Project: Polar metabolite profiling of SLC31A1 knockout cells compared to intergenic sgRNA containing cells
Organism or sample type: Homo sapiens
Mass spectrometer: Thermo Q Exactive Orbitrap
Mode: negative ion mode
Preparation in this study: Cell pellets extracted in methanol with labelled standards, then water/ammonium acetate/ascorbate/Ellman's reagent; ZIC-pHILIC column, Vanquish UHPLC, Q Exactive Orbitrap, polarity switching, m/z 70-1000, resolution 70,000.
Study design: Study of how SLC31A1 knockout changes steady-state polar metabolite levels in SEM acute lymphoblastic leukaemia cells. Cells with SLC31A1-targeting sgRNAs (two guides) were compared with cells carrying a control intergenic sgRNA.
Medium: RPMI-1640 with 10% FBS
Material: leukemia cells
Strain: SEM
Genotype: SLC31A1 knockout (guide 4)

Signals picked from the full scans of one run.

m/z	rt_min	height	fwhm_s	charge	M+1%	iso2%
143.035	3.37	1.9e5	16	-	-	-
345.047	3.37	1.9e5	17	-	-	-
165.041	3.37	1.8e5	11	-	-	-
288.016	3.37	1.7e5	14	-	-	-
135.056	3.39	1.7e6	7	1	13	-
490.881	3.39	1.5e6	60	-	-	-
168.030	3.39	1.0e6	18	-	-	-
161.009	3.39	3.3e5	10	-	-	-
311.041	3.39	1.8e5	15	-	-	-
125.995	3.39	1.6e5	11	-	-	-
275.041	3.41	2.0e6	17	1	15	-
379.007	3.41	8.6e5	29	1	17	-
179.003	3.41	6.0e5	94	-	-	-
166.999	3.41	4.4e5	16	-	-	-
149.002	3.41	3.5e5	21	-	-	-
71.014	3.41	2.6e5	8	-	-	-
365.975	3.43	1.1e6	24	-	-	-
178.928	3.43	6.7e5	28	-	-	-
183.030	3.43	5.9e5	14	-	-	-
148.945	3.43	3.9e5	29	-	-	-
150.998	3.43	2.4e5	11	-	-	-
164.035	3.43	2.1e5	24	-	-	-
234.062	3.43	2.1e5	13	-	-	-
81.976	3.43	1.7e5	66	-	-	-
584.908	3.45	7.9e5	10	1	26	34
392.986	3.45	6.6e5	25	-	-	-
453.027	3.45	5.7e5	10	-	-	-
83.014	3.45	4.7e5	8	-	-	-
99.009	3.45	2.0e5	21	-	-	-
165.067	3.45	1.9e5	11	-	-	-
169.000	3.45	1.8e5	6	-	-	-
75.009	3.45	1.8e5	14	-	-	-
167.058	3.45	1.7e5	9	-	-	-
99.045	3.45	1.6e5	18	-	-	-
96.960	3.47	2.6e5	10	-	-	-
165.989	3.47	2.4e5	13	-	-	-
93.046	3.47	1.9e5	16	-	-	-
940.815	3.47	1.6e5	13	-	-	-
227.201	3.47	1.6e5	8	-	-	-
121.041	3.49	2.1e6	7	-	-	-
410.960	3.49	1.6e6	18	1	19	-
551.017	3.49	6.1e5	16	-	-	-
179.058	3.49	5.4e5	16	-	-	-
348.981	3.49	3.9e5	10	-	-	-
149.044	3.49	3.3e5	14	-	-	-
271.046	3.49	3.0e5	24	-	-	-
231.051	3.49	2.9e5	16	-	-	-
370.930	3.49	2.4e5	16	-	-	-
258.062	3.49	1.8e5	10	-	-	-
153.067	3.51	2.0e6	16	-	-	-
552.934	3.51	7.0e5	11	-	-	-
138.990	3.51	3.6e5	86	-	-	-
170.009	3.51	3.0e5	15	-	-	-
228.051	3.53	7.5e5	16	-	-	-
216.933	3.53	5.8e5	42	-	-	-
247.046	3.53	2.7e5	21	-	-	-
96.977	3.53	1.8e5	7	-	-	-
177.997	3.53	1.6e5	10	-	-	-
327.029	3.54	8.4e5	25	-	-	-
243.051	3.54	7.2e5	32	-	-	-
180.999	3.54	3.3e5	19	-	-	-
214.036	3.54	2.5e5	11	-	-	-
285.062	3.54	2.4e5	32	-	-	-
147.030	3.56	8.5e5	19	-	-	-
185.045	3.56	6.0e5	17	-	-	-
462.899	3.56	5.7e5	40	-	-	-
148.947	3.56	3.5e5	23	-	-	-
194.007	3.56	3.5e5	34	-	-	-
110.025	3.56	1.9e5	9	-	-	-
154.070	3.56	1.7e5	17	-	-	-
209.009	3.58	1.2e6	11	-	-	-
111.056	3.58	1.0e6	13	-	-	-
125.024	3.58	3.6e5	25	-	-	-
908.840	3.58	3.3e5	18	-	-	-
150.998	3.58	2.8e5	13	-	-	-
179.046	3.58	2.4e5	19	-	-	-
886.859	3.60	1.2e6	23	1	38	-
414.920	3.60	4.1e5	36	-	-	-
754.979	3.60	3.2e5	14	-	-	-
81.046	3.60	2.3e5	11	-	-	-
106.995	3.60	2.0e5	7	-	-	-
200.965	3.60	1.9e5	13	-	-	-
165.031	3.62	7.6e5	21	-	-	-
187.025	3.62	2.7e5	14	-	-	-
94.989	3.62	1.9e5	15	-	-	-
152.971	3.64	2.3e6	26	-	-	-
155.000	3.64	8.7e5	17	-	-	-
878.867	3.64	4.4e5	21	-	-	-
94.996	3.64	3.2e5	8	-	-	-
151.963	3.66	1.5e6	45	-	-	-
148.989	3.66	5.6e5	16	-	-	-
888.856	3.66	5.5e5	10	-	-	-
118.030	3.66	4.8e5	89	-	-	-
152.984	3.68	7.9e5	16	-	-	-
426.694	3.68	5.3e5	9	-	-	-
154.966	3.68	4.5e5	9	-	-	-
135.056	3.70	2.3e6	21	-	-	-
168.966	3.70	7.0e5	44	-	-	-
113.960	3.70	6.9e5	10	-	-	-
133.041	3.70	6.4e5	18	-	-	-
448.919	3.70	4.5e5	19	-	-	-
195.030	3.70	3.7e5	17	-	-	-
226.072	3.70	3.4e5	10	-	-	-
322.980	3.70	2.7e5	24	-	-	-
169.062	3.70	2.5e5	21	-	-	-
201.041	3.70	2.4e5	7	-	-	-
357.040	3.70	2.2e5	11	-	-	-
136.040	3.72	4.9e5	15	-	-	-
109.041	3.72	4.0e5	26	-	-	-
215.056	3.72	3.9e5	15	-	-	-
106.996	3.72	3.9e5	8	-	-	-
858.884	3.74	3.7e5	19	-	-	-
184.955	3.74	3.3e5	9	-	-	-
96.977	3.74	2.2e5	9	-	-	-
876.869	3.75	1.3e6	23	1	43	-
94.996	3.75	6.3e5	10	-	-	-
179.058	3.75	4.2e5	9	-	-	-
299.041	3.75	4.1e5	21	-	-	-
97.041	3.75	3.5e5	9	-	-	-
137.978	3.75	3.0e5	15	-	-	-
166.051	3.77	1.0e6	14	-	-	-
165.997	3.77	8.0e5	98	-	-	-
187.948	3.77	5.9e5	24	-	-	-
153.988	3.77	5.6e5	14	-	-	-
129.019	3.77	5.5e5	11	-	-	-
184.062	3.79	1.4e6	14	-	-	-
127.971	3.79	1.1e6	33	-	-	-
426.898	3.79	1.0e6	28	-	-	-
106.736	3.79	9.6e5	29	-	-	-
427.179	3.79	8.1e5	22	-	-	-
426.984	3.79	7.8e5	18	-	-	-
133.994	3.79	6.8e5	100	-	-	-
526.861	3.79	5.4e5	15	-	-	-
221.022	3.79	5.2e5	90	-	-	-
135.971	3.79	4.0e5	18	-	-	-
151.001	3.79	3.9e5	8	-	-	-
255.044	3.79	3.4e5	17	-	-	-
285.025	3.79	2.6e5	19	-	-	-
184.979	3.81	4.7e5	16	-	-	-
335.947	3.81	4.3e5	18	-	-	-
173.018	3.81	3.6e5	40	-	-	-
137.007	3.81	3.2e5	18	-	-	-
101.024	3.81	2.1e5	11	-	-	-
138.968	3.83	1.4e6	16	-	-	-
426.702	3.83	1.1e6	26	-	-	-
127.976	3.83	3.9e5	21	-	-	-
212.056	3.83	3.5e5	52	-	-	-
194.007	3.83	3.1e5	8	-	-	-
296.956	3.83	2.7e5	10	-	-	-
128.964	3.85	1.5e6	41	-	-	-
139.963	3.85	7.9e5	25	-	-	-
148.988	3.85	7.7e5	23	-	-	-
187.960	3.85	7.0e5	15	-	-	-
123.986	3.87	1.8e6	25	-	-	-
141.955	3.87	1.3e6	38	-	-	-
185.960	3.87	1.2e6	36	-	-	-
137.036	3.87	8.3e5	21	-	-	-
302.966	3.87	8.1e5	24	-	-	-
178.930	3.87	5.1e5	41	-	-	-
167.958	3.87	4.1e5	18	-	-	-
199.960	3.87	3.3e5	21	-	-	-
200.956	3.89	1.6e6	36	-	-	-
384.943	3.89	1.1e6	18	-	-	-
156.966	3.89	9.6e5	17	-	-	-
199.948	3.89	8.0e5	18	-	-	-
239.020	3.89	7.3e5	8	-	-	-
106.995	3.89	3.8e5	14	-	-	-
190.970	3.89	3.7e5	24	-	-	-
152.035	3.89	3.3e5	14	-	-	-
844.897	3.91	7.2e5	15	-	-	-
152.984	3.93	1.1e6	17	-	-	-
427.170	3.93	1.1e6	29	-	-	-
175.025	3.93	8.4e5	15	-	-	-
137.997	3.93	5.7e5	92	-	-	-
105.022	3.93	5.6e5	13	-	-	-
291.072	3.93	4.8e5	14	-	-	-
143.958	3.93	3.9e5	19	-	-	-
125.978	3.93	3.4e5	25	-	-	-
79.019	3.93	3.3e5	16	-	-	-
426.961	3.95	2.3e6	16	-	-	-
89.024	3.95	1.3e6	11	-	-	-
113.960	3.95	1.0e6	22	-	-	-
212.965	3.95	9.5e5	10	-	-	-
111.986	3.95	7.6e5	22	-	-	-
290.957	3.95	6.1e5	24	-	-	-
308.959	3.95	5.7e5	21	-	-	-
91.437	3.95	4.2e5	7	-	-	-
78.011	3.95	3.2e5	15	-	-	-
153.988	3.97	8.3e5	8	-	-	-
178.984	3.97	8.1e5	7	-	-	-
136.990	3.97	5.4e5	25	-	-	-
230.947	3.98	1.5e6	39	-	-	-
275.013	3.98	6.6e5	13	-	-	-
126.990	3.98	5.3e5	13	-	-	-
154.981	3.98	5.2e5	14	-	-	-
340.962	3.98	4.7e5	13	-	-	-
153.039	3.98	3.1e5	9	-	-	-
295.964	4.00	7.3e5	22	-	-	-
185.009	4.00	4.8e5	15	-	-	-
140.971	4.00	4.8e5	19	-	-	-
171.961	4.00	4.5e5	11	-	-	-
96.999	4.02	1.0e6	8	-	-	-
291.949	4.02	6.1e5	23	-	-	-
213.981	4.04	1.0e6	10	-	-	-
149.994	4.04	9.7e5	8	-	-	-
169.008	4.06	7.6e5	42	-	-	-
229.954	4.06	7.0e5	22	-	-	-
416.948	4.08	1.1e6	11	-	-	-
258.990	4.10	1.1e6	8	-	-	-
155.963	4.10	8.2e5	33	-	-	-
138.968	4.12	2.2e6	54	-	-	-
92.014	4.12	1.6e6	31	-	-	-
243.990	4.12	1.3e6	11	-	-	-
197.981	4.12	8.8e5	13	-	-	-
108.995	4.12	7.3e5	15	-	-	-
83.991	4.12	6.3e5	15	-	-	-
812.923	4.16	1.7e6	7	-	-	-
108.975	4.16	1.0e6	30	-	-	-
154.995	4.18	2.0e6	25	-	-	-
226.009	4.18	1.9e6	10	-	-	-
95.014	4.18	9.9e5	19	-	-	-
108.003	4.18	8.2e5	14	-	-	-
825.914	4.21	1.2e6	23	-	-	-
275.013	4.21	8.3e5	7	-	-	-
138.980	4.23	1.8e6	10	-	-	-
109.983	4.25	1.0e6	9	-	-	-
258.007	4.27	1.8e6	8	-	-	-
205.982	4.27	1.4e6	10	-	-	-
173.026	4.27	1.2e6	7	-	-	-
192.979	4.27	1.1e6	7	-	-	-
257.865	4.29	2.1e6	30	-	-	-
141.067	4.31	2.0e6	15	-	-	-
147.015	4.31	1.9e6	11	-	-	-
98.992	4.31	1.2e6	19	-	-	-
202.014	4.31	1.2e6	10	-	-	-
201.996	4.33	1.2e6	10	-	-	-
395.046	4.33	1.2e6	10	-	-	-
307.125	4.33	1.1e6	13	-	-	-
108.003	4.33	9.3e5	6	-	-	-
242.004	4.35	1.3e6	6	-	-	-
153.988	4.37	2.1e6	33	-	-	-
258.024	4.37	1.5e6	23	-	-	-
310.977	4.39	1.3e6	5	-	-	-
220.019	4.39	1.1e6	10	-	-	-
197.977	4.40	2.3e6	18	-	-	-
197.481	4.42	2.1e6	31	-	-	-
306.842	4.42	1.8e6	38	-	-	-
230.995	4.42	1.6e6	7	-	-	-
244.007	4.44	1.7e6	8	-	-	-
140.993	4.44	1.3e6	10	-	-	-
151.994	4.46	1.2e6	8	-	-	-
219.983	4.48	1.8e6	25	-	-	-
141.985	4.48	1.5e6	21	-	-	-
178.987	4.50	1.8e6	22	-	-	-
241.974	4.52	1.7e6	13	-	-	-
139.029	4.54	1.5e6	21	-	-	-
75.009	4.56	1.3e6	18	-	-	-
215.987	4.60	2.3e6	55	-	-	-
156.001	4.60	2.1e6	18	-	-	-
174.014	4.60	1.6e6	34	-	-	-
126.986	4.61	1.9e6	38	-	-	-
108.003	4.61	1.8e6	14	-	-	-
140.051	4.61	1.6e6	21	-	-	-
156.959	4.61	1.6e6	10	-	-	-
395.185	4.63	1.7e6	10	-	-	-
310.977	4.65	1.9e6	15	-	-	-
197.977	4.65	1.8e6	8	-	-	-
230.995	4.67	1.6e6	6	-	-	-
353.974	4.69	2.3e6	44	-	-	-
261.990	4.71	2.1e6	7	-	-	-
263.972	4.71	1.6e6	6	-	-	-
350.964	4.77	2.2e6	44	-	-	-
205.982	4.79	2.2e6	26	-	-	-
202.013	4.79	2.0e6	11	-	-	-
179.996	4.79	1.4e6	6	-	-	-
286.971	4.83	1.3e6	13	-	-	-
198.014	4.84	2.1e6	44	-	-	-
306.844	4.88	2.2e6	26	-	-	-
177.002	4.88	2.1e6	5	-	-	-
141.985	4.90	2.1e6	24	-	-	-
170.991	4.92	2.0e6	7	-	-	-
76.748	4.92	1.8e6	41	-	-	-
147.020	4.92	1.1e6	9	-	-	-
194.011	4.96	2.3e6	9	-	-	-
219.983	4.96	1.6e6	7	-	-	-
236.968	5.00	2.1e6	18	-	-	-
151.994	5.00	1.8e6	13	-	-	-
154.048	5.04	1.7e6	24	-	-	-
88.106	5.07	2.2e6	71	-	-	-
396.934	5.07	2.2e6	10	-	-	-
76.748	5.07	1.9e6	22	-	-	-
78.906	5.07	1.8e6	72	-	-	-
178.987	5.13	2.1e6	25	-	-	-
197.981	5.13	1.9e6	14	-	-	-
306.840	5.15	2.3e6	17	-	-	-
200.983	5.15	2.3e6	8	-	-	-
88.218	5.15	1.6e6	18	-	-	-
273.984	5.17	2.3e6	16	-	-	-
205.982	5.17	2.2e6	13	-	-	-
138.942	5.19	1.7e6	72	-	-	-
138.968	5.23	2.2e6	10	-	-	-
197.737	5.23	1.5e6	25	-	-	-
201.996	5.25	2.2e6	26	-	-	-
213.987	5.25	1.9e6	7	-	-	-
139.029	5.27	2.1e6	39	-	-	-
88.218	5.27	1.7e6	15	-	-	-
208.974	5.28	2.3e6	15	-	-	-
82.996	5.30	2.3e6	7	-	-	-
257.934	5.32	1.9e6	6	-	-	-
319.003	5.42	2.3e6	11	-	-	-
199.022	5.42	1.7e6	7	-	-	-
416.947	5.42	1.0e6	18	-	-	-
214.009	5.44	2.0e6	8	-	-	-
246.024	5.44	1.7e6	7	-	-	-
187.022	5.44	1.6e6	9	-	-	-
316.040	5.44	1.6e6	11	-	-	-
261.010	5.44	1.3e6	9	-	-	-
154.981	5.44	1.2e6	16	-	-	-
84.332	5.44	1.2e6	9	-	-	-
322.989	5.44	1.1e6	11	-	-	-
345.001	5.44	1.1e6	15	-	-	-
161.036	5.44	6.4e5	9	-	-	-
239.020	5.46	1.3e6	7	-	-	-
196.041	5.46	9.8e5	9	-	-	-
182.995	5.46	4.2e5	6	-	-	-
106.996	5.48	2.3e6	10	-	-	-
726.996	5.48	2.0e6	9	1	46	-
129.019	5.48	2.0e6	10	-	-	-
80.965	5.48	1.0e6	13	-	-	-
365.993	5.49	8.6e5	11	-	-	-
255.233	5.49	8.3e5	62	-	-	-
205.035	5.49	8.2e5	10	-	-	-
211.025	5.49	5.1e5	9	-	-	-
136.994	5.51	5.5e5	10	-	-	-
149.998	5.51	4.2e5	6	-	-	-
395.168	5.53	2.0e6	23	1	27	-
259.046	5.55	8.1e5	22	-	-	-
156.996	5.55	5.7e5	28	-	-	-
166.054	5.57	1.3e6	67	-	-	-
247.046	5.57	4.8e5	11	-	-	-
168.030	5.59	5.6e5	15	-	-	-
244.007	5.59	5.4e5	16	-	-	-
228.051	5.59	3.8e5	14	-	-	-
157.062	5.61	5.4e5	17	-	-	-
285.025	5.61	5.4e5	13	-	-	-
87.997	5.63	1.1e6	10	-	-	-
245.030	5.63	8.6e5	15	-	-	-
813.926	5.63	8.3e5	78	-	-	-
245.971	5.63	6.7e5	41	-	-	-
293.175	5.63	6.2e5	20	-	-	-
323.982	5.63	5.3e5	21	-	-	-
194.011	5.63	5.1e5	10	-	-	-
170.992	5.63	5.0e5	9	-	-	-
147.020	5.63	4.8e5	15	-	-	-
199.991	5.63	4.8e5	14	-	-	-
176.056	5.63	3.9e5	6	-	-	-
234.985	5.63	3.7e5	5	-	-	-
395.015	5.65	1.4e6	32	-	-	-
277.943	5.65	1.0e6	15	-	-	-
184.961	5.65	7.6e5	25	-	-	-
153.947	5.65	4.0e5	14	-	-	-
105.019	5.67	4.5e5	18	-	-	-
494.890	5.69	6.7e5	16	-	-	-
395.046	5.69	5.6e5	14	-	-	-
150.002	5.69	4.4e5	29	-	-	-
395.185	5.71	9.3e5	5	-	-	-
145.014	5.71	5.7e5	26	-	-	-
201.021	5.71	4.6e5	25	-	-	-
395.759	5.71	4.4e5	13	-	-	-
566.978	5.72	9.7e5	17	-	-	-
814.922	5.72	6.4e5	62	-	-	-
157.123	5.72	4.1e5	20	-	-	-
394.923	5.74	1.2e6	13	-	-	-
315.036	5.74	7.3e5	11	-	-	-
184.024	5.74	4.4e5	25	-	-	-
154.050	5.74	4.1e5	8	-	-	-
116.035	5.74	3.2e5	26	-	-	-
111.009	5.74	2.2e5	8	-	-	-
152.985	5.76	8.8e5	33	-	-	-
258.990	5.76	4.2e5	14	-	-	-
380.985	5.78	1.1e6	15	-	-	-
155.976	5.78	4.0e5	20	-	-	-
426.954	5.80	8.3e5	24	-	-	-
112.040	5.80	6.7e5	17	-	-	-
127.015	5.80	6.6e5	18	-	-	-
136.994	5.80	4.7e5	22	-	-	-
179.995	5.80	3.6e5	9	-	-	-
121.029	5.80	2.9e5	10	-	-	-
106.996	5.82	1.3e6	16	-	-	-
641.945	5.82	4.7e5	17	-	-	-
122.025	5.82	4.6e5	8	-	-	-
230.995	5.82	3.7e5	16	-	-	-
182.995	5.82	3.6e5	10	-	-	-
234.985	5.82	3.5e5	9	-	-	-
226.009	5.82	3.1e5	18	-	-	-
154.003	5.84	7.5e5	38	-	-	-
165.019	5.84	4.4e5	17	-	-	-
184.062	5.84	3.4e5	11	-	-	-
174.984	5.86	6.0e5	10	-	-	-
197.977	5.86	5.1e5	17	-	-	-
